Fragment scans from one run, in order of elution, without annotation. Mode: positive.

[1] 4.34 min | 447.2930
strong (>30%): 447.2957 445.2797
weak (<5%): 374.9534 173.0934 142.0762

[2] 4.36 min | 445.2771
strong (>30%): 445.2761
medium (5-30%): 443.2634
weak (<5%): 426.3213 425.2874 425.2170 416.9891 411.0806 405.1271 395.0913 385.1268 372.1092 367.3210 366.0769 346.0689 330.9622 329.1939 317.2339 317.0756 301.0149 255.1526 234.0937 177.0537 125.0919 123.1164 117.0894 104.0391

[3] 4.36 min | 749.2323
strong (>30%): 443.1283 346.0652 345.0609
medium (5-30%): 749.2238 747.1522 651.1503 642.0294 560.2124 533.6127 444.1385 435.2016 375.1654 363.2436 361.2501 347.0709 345.0148 317.0667 291.0767 285.1017 271.0717 233.0118 177.0499 145.0468 128.0420 127.0329 103.0427 85.0267 81.0337

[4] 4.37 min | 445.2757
strong (>30%): 445.2760
medium (5-30%): 443.2579
weak (<5%): 442.3390 442.2749 440.9742 438.8017 425.3118 411.2071 409.9095 387.2353 370.0982 369.1422 355.0599 346.0602 341.1701 333.7914 331.0831 327.1182 310.1979 299.1732 279.1360 277.0362 242.8371 238.2026 217.0512 167.0796 144.0565 117.0936

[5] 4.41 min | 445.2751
strong (>30%): 445.2780
weak (<5%): 443.2624 429.1501 427.0866 425.3114 371.1598 364.2982 354.0443 333.1503 313.9196 312.1689 310.8857 310.1716 299.1154 283.0703 274.0295 271.1357 267.1605 225.0625 214.1197 205.0355 117.0906 101.0616 99.0767

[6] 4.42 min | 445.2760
strong (>30%): 445.2746
weak (<5%): 443.3409 443.2536 443.1841 443.1193 442.3327 429.0237 427.1454 425.3137 418.9706 417.2538 413.9568 405.7306 369.6567 367.2059 366.0197 360.1784 356.1654 348.1386 341.0535 329.0529 279.1335 263.1392 212.0815 201.1637 180.1057 177.9993 168.0224

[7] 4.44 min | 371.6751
strong (>30%): 371.6744 349.6652
medium (5-30%): 362.6708 350.6587 341.6600 341.1544 340.6514 336.1741 328.1560 327.1611 326.6530 325.0970 314.1385 314.0752 307.1429 298.1407 272.1356 253.1228 237.0776 233.1214 221.1116 216.1042 212.1057 197.1067 197.0685 186.0568 183.0600 172.0666

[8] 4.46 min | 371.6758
strong (>30%): 371.6758
medium (5-30%): 362.6714 358.1003 357.6734 350.6668 349.6621 344.0855 343.0780 340.6616 336.1662 326.6613 285.1405 190.0664
weak (<5%): 353.6653 350.1625 341.6703 335.6646 331.6605 318.6684 318.1498 315.0840 299.1397 299.0564 292.1299 284.1205 254.1173 217.0853 194.0689

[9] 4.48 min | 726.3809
strong (>30%): 726.3820
medium (5-30%): 723.3725 682.3589 654.3637 597.3455 349.2394 229.1482
weak (<5%): 723.8549 708.3731 683.3533 680.3798 664.3456 655.4045 638.3317 611.3439 610.3333 599.3426 545.2938 542.3297 482.2650 395.1072 371.6777 357.1786 336.1664 327.6503 323.1827 275.1889 176.0664

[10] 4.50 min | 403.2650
strong (>30%): 403.2649
medium (5-30%): 401.2508
weak (<5%): 401.1986 395.0820 361.1115 348.4287 315.0885 305.1209 300.9754 293.2165 276.1074 272.0829 256.1592 244.1580 224.0847 217.0264 200.0773 197.1105 194.1153 158.9919

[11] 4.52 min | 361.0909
strong (>30%): 361.0930 331.0475
medium (5-30%): 359.2380 332.0461 313.0302 299.0507 239.1019 233.1356 203.0487 197.0049
weak (<5%): 359.1021 349.0353 347.0874 341.0167 333.0483 311.0406 304.0507 300.0652 286.0484 285.0418 262.8022 241.9754 214.1923 212.0263 189.0081 181.0158 159.0014 115.9605

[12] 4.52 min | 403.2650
strong (>30%): 403.2647
medium (5-30%): 401.2506
weak (<5%): 377.0133 371.6720 370.1751 329.9068 327.1413 323.0373 314.9346 309.1682 294.0521 281.0394 230.1043 225.0482

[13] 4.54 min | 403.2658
strong (>30%): 403.2662
medium (5-30%): 401.2475
weak (<5%): 401.1892 375.1462 362.0982 355.1011 340.1950 332.1581 313.0712 292.1165 291.1276 272.0208 257.0431 247.1901 205.0264

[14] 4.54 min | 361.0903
strong (>30%): 361.0939 359.2397 331.0447
medium (5-30%): 359.1878 359.1115 346.0561 343.1925 332.0502 328.0651 318.0660 315.0633 313.0347 309.1290 308.0616 301.0739 293.1291 275.0194 247.0538 219.1118 215.0098 206.0550 158.9861 137.0214 115.0787 97.0288
weak (<5%): 338.8109

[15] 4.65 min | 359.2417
strong (>30%): 359.2414
medium (5-30%): 357.2224 348.1617 342.1078 338.8820 336.9450 336.1393 332.1562 331.0424 326.0771 316.1269 299.1571 287.0605 260.8792 260.1511 251.0439 223.0649 219.0896 218.9852 218.9525 142.9997 133.0844 126.0241 85.0281
weak (<5%): 343.1890 313.0344

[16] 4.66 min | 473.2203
strong (>30%): 473.2201
medium (5-30%): 455.2083 413.1981 395.1798 393.1971 385.2061 367.1894 351.2000 341.2132 335.1447 287.1037 271.1342 263.1445 252.1199 252.0820 244.1041 239.1101 235.1119 193.0499 185.1321 181.0779 161.0991 161.0607 141.0688 137.1362 113.0895 100.9844 93.0344

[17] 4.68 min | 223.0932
strong (>30%): 223.0936
medium (5-30%): 200.0226 187.1066 156.9802 140.9964 81.0315
weak (<5%): 219.0538

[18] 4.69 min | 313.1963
strong (>30%): 313.1951
medium (5-30%): 311.1841 311.1360
weak (<5%): 307.1100 271.1502 255.1594 237.1622 199.0320 176.1406 139.1065 79.0567

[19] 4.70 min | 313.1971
strong (>30%): 313.1970
weak (<5%): 311.1826 311.1595 302.0791 295.2429 290.0909 286.1004 282.0940 271.0981 268.1567 264.9120 233.1102 227.1244 226.0576 221.0243 199.0325 172.1272 167.1410 159.0089 158.9724 149.0590 131.0020 129.0524 121.1049 81.0727

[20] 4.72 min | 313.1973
strong (>30%): 313.1968
medium (5-30%): 149.0620
weak (<5%): 311.1797 311.1436 306.1417 301.1195 294.1353 293.1298 289.0181 282.0365 279.1488 268.0280 261.0978 258.1406 255.0804 254.0520 247.0648 229.0449 219.0602 216.9798 213.0137 198.0046 197.1206 179.0431

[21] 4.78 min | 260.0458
strong (>30%): 260.0488 225.0531 224.0626 195.0315
medium (5-30%): 258.1709 253.0111 244.0515 243.0657 242.9977 241.0247 240.9940 227.0397 226.0431 223.0623 210.0154 208.0325 207.0468 206.9789 190.9995 187.0067 186.0242 175.0115 169.0342 158.0337 149.0225 125.1090 108.0343 75.0276

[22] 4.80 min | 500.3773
strong (>30%): 500.3840 483.3546 117.0892
medium (5-30%): 496.2125 484.3505 483.9988 480.1963 447.2906 429.3037 414.4734 413.1864 349.2588 331.0715 315.0386 313.2010 309.2263 301.0616 291.2172 285.1631 263.0673 233.1691 201.0590 176.1435 175.1311 164.9282 159.0067 135.1018 107.0795

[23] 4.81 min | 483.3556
strong (>30%): 483.3514 233.1728 175.1312 117.0906
medium (5-30%): 481.1098 425.3558 365.1336 323.9733 318.1632 291.2209 279.0293 251.0938 224.0889 223.0532 180.0169 157.1168 99.0788
weak (<5%): 461.0550 421.2164 410.3071 393.1989 385.1941 367.2693 295.7092 255.0872 225.0403 191.0799 99.0569

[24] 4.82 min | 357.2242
strong (>30%): 357.2260
medium (5-30%): 355.2851 344.0902 334.0082 333.0028 330.0686 329.0642 311.0540 302.0294 301.1555 233.0057 219.0890 215.0687 198.0079 197.0089 175.0441 152.0705 147.0552
weak (<5%): 345.0912 241.0945 207.1230

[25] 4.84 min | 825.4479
strong (>30%): 825.4468 782.4686 781.4458 739.4534 605.3788
medium (5-30%): 822.4845 821.4756 740.4608 691.6752 577.3953 559.3909 489.1659 475.0888 453.0616 445.0566 395.1046 393.6747 369.0817 352.0654 313.1133 299.0975 287.9669 283.1876 267.1989 260.1122 255.1613 143.0267 89.0592

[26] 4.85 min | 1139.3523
strong (>30%): 395.1104
medium (5-30%): 768.2366 767.2322 396.1133 365.0619
weak (<5%): 397.1146 380.0880

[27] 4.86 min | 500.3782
strong (>30%): 500.3820 484.3531 483.3547 291.2108 248.0667 233.1815 117.0927
medium (5-30%): 494.1036 487.2388 484.1195 483.4142 481.2578 480.9676 480.4902 475.0765 461.0394 456.8452 396.1172 375.6810 373.1294 344.8853 337.7908 331.1758 305.1417 295.0648 255.9546 204.1173 175.1315

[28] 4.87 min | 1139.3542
strong (>30%): 395.1103
medium (5-30%): 768.2371 767.2318 396.1128 365.0647
weak (<5%): 769.2389 397.1192 380.0869 366.0659

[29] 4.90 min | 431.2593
strong (>30%): 431.2624
medium (5-30%): 429.6636 429.2822 429.2388 427.1368 422.0547 419.0446 407.0719 395.1249 391.0498 373.1392 365.0678 347.1482 344.0099 316.1147 313.1985 138.1357 109.1007
weak (<5%): 390.0273 386.0363 385.2184 375.0134 365.9748 365.8401 345.1920 224.0440 218.1541 157.1023

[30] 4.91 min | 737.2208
strong (>30%): 395.1109 365.0989
medium (5-30%): 396.1144 380.0889 366.1032
weak (<5%): 725.1185 645.2744 635.2206 627.1562 618.6412 557.1079 546.2167 434.1534 406.6637 397.1298 395.1703 367.0923 363.1258 352.0475 302.0447 267.0701 264.0573 261.0898 259.9736 215.1090 186.0453 177.0532 155.0103

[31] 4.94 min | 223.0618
strong (>30%): 223.0633
medium (5-30%): 211.0012 209.0173 207.0541 207.0285 192.9933 190.9989 180.0234 149.9836
weak (<5%): 213.0024 212.0405 209.9460 207.1311 161.0070

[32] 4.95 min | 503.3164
strong (>30%): 503.3200
medium (5-30%): 501.3025
weak (<5%): 501.3772 501.2358 500.2806 476.0702 471.9058 454.9012 435.1689 366.0952 355.9601 331.9423 328.9723 324.1154 299.0206 295.1313 293.1294 291.2163 279.1504 268.1631 237.0987 231.0476 187.1214 147.0000 145.0309

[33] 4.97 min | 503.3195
strong (>30%): 503.3200
medium (5-30%): 501.3024
weak (<5%): 501.3699 501.1804 498.2836 491.1192 487.7119 483.3496 457.0227 447.2918 442.9490 415.0879 404.1014 335.1479 333.1227 313.1309 287.0509 279.1448 277.0927 263.0604 262.1398 249.1500 247.9996 227.0581 177.0587 176.9919 173.1207

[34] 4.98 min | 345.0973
strong (>30%): 345.1001 330.0689
medium (5-30%): 343.1185 331.0794 329.0703 315.0506 314.0744 314.0471 313.0924 312.0647 305.0374 303.1773 296.0989 288.0579 286.9651 285.0845 285.0240 284.0604 283.0583 271.0607 269.0485 248.1256 245.1013 245.0382 242.0498 198.9963 145.0241 135.0437

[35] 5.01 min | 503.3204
strong (>30%): 503.3206
weak (<5%): 501.3733 501.2960 500.4291 499.7396 499.3765 498.3156 484.3550 467.2361 454.8887 449.6527 377.2806 357.1576 350.1420 293.0879 293.0464 240.1340 233.1491 217.1897 184.0015

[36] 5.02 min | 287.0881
strong (>30%): 277.2135 269.0699 267.1200 261.1581 260.1266 259.0895 257.0955 253.0804 250.0782 233.1233 231.0213 227.1290 224.0950 206.0120 205.0155 202.1094 199.0957 193.1202 191.1455 189.0475 177.0057 170.0189 160.0466 145.0593 115.9970

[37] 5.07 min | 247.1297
strong (>30%): 247.1271
medium (5-30%): 241.0310 232.9359 208.0546 205.0110 170.9825 151.0699 139.0164 100.0775

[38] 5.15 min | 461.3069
strong (>30%): 461.3081
medium (5-30%): 459.2959
weak (<5%): 459.0884 458.3016 445.0444 404.0471 401.2134 351.1704 333.0200 325.1092 323.0536 288.8401 229.1873 183.1017 131.0044 117.0947 97.0449

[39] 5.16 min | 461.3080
strong (>30%): 461.3085
medium (5-30%): 459.2867 348.1938 147.0485
weak (<5%): 459.3552 459.1703 445.3471 441.2262 416.6774 414.8951 395.0074 387.2497 370.1378 369.1193 354.1588 337.7386 333.8539 327.1197 315.9091 293.1335 292.0715 290.0908 284.1188 273.0460 241.0659 201.0774 159.0700

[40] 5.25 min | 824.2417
strong (>30%): 425.1200
medium (5-30%): 623.6817 623.1778 426.1227 410.0959 401.0698 395.0717
weak (<5%): 624.1733 416.0906 396.0769

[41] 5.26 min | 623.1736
strong (>30%): 623.1718 401.0701
medium (5-30%): 608.6586 594.1255 593.6635 593.6231 593.1317 425.0973 416.0917 409.0823 408.6745 407.0853 402.0688 394.0626 392.0716 385.2438 385.0556 373.1047 372.0580 357.0525 329.0431 323.0392 315.0381 290.0448 218.0325 166.9771
weak (<5%): 371.0428 326.0846

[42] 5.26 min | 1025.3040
strong (>30%): 623.6795 623.1774 401.0709
medium (5-30%): 624.6767 624.1816 615.6743 608.6610 608.1547 431.1185 425.1078 424.1077 416.0925 409.0902 407.0868 402.0779 392.0620
weak (<5%): 616.1617 609.6644 609.1606 593.6386 440.1241 410.0735 401.2982 394.0566 386.0485 329.0356 320.0398 312.0598

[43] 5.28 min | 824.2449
strong (>30%): 425.1197
medium (5-30%): 426.1218 410.0970 395.0723
weak (<5%): 623.1835 427.1300 396.0779

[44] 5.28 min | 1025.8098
strong (>30%): 623.1786 425.1143
medium (5-30%): 779.0552 765.3781 701.2113 624.1859 623.6743 622.7104 609.1531 608.1556 608.0269 557.3313 546.5187 541.1260 488.2602 458.9772 431.8274 427.1231 418.3581 416.0963 410.0916 404.1449 401.0623 396.0660 395.0675 335.0540 320.0357 309.0249

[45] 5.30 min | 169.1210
strong (>30%): 169.1200 123.1171
medium (5-30%): 151.1131 124.1178 109.1022
weak (<5%): 152.0972 145.0005 127.0777 123.0941 95.0472 82.0710 81.0676

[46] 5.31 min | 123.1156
strong (>30%): 123.1155
medium (5-30%): 81.0691

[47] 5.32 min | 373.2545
strong (>30%): 373.2541
medium (5-30%): 371.2447 345.0549
weak (<5%): 371.6561 371.1318 368.3356 361.0917 360.0818 360.0566 346.0621 343.1286 343.1087 341.0958 330.0385 328.0529 327.0432 317.0623 313.0739 310.8505 302.0370 300.0393 287.0941 246.0573 228.9983 197.0121 169.0123 167.9892 145.0399

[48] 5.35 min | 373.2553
strong (>30%): 373.2535
medium (5-30%): 371.2374 371.1835 360.0925 354.0710 346.0766 345.0600 315.6620 284.0282 273.1479 271.1203 168.9997 161.0446 141.0699
weak (<5%): 342.0771 329.0512 327.0494 299.0455 215.0280

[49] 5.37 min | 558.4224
strong (>30%): 558.4220 541.3955 233.1716 117.0925
medium (5-30%): 545.3483 544.7991 543.3672 542.4106 541.4705 483.3565 481.0911 480.7692 458.1004 424.4905 350.0186 349.2610 346.9525 345.0138 332.0645 267.1415 257.9921 251.1866 220.0494 185.0511 175.1581 175.1345 166.9513 109.0288

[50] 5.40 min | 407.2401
strong (>30%): 407.2383
medium (5-30%): 405.1462
weak (<5%): 405.2194 402.0446 390.9814 375.0748 369.1763 365.1595 350.1610 349.1583 348.2074 339.2297 329.0430 326.1673 293.9307 285.1592 283.9531 283.1094 231.0195 224.9860 224.9505 177.0400 155.9857 97.0193 95.0853

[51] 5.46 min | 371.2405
strong (>30%): 371.2392 369.2310
medium (5-30%): 369.2029 329.0986 314.0799 286.9271 281.0493 266.0333 220.0228 154.1581 127.0405
weak (<5%): 325.1993

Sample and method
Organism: Citrus sinensis
MS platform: maXis 4G
This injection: material: leaf; extract: ethanol (100%)
Study: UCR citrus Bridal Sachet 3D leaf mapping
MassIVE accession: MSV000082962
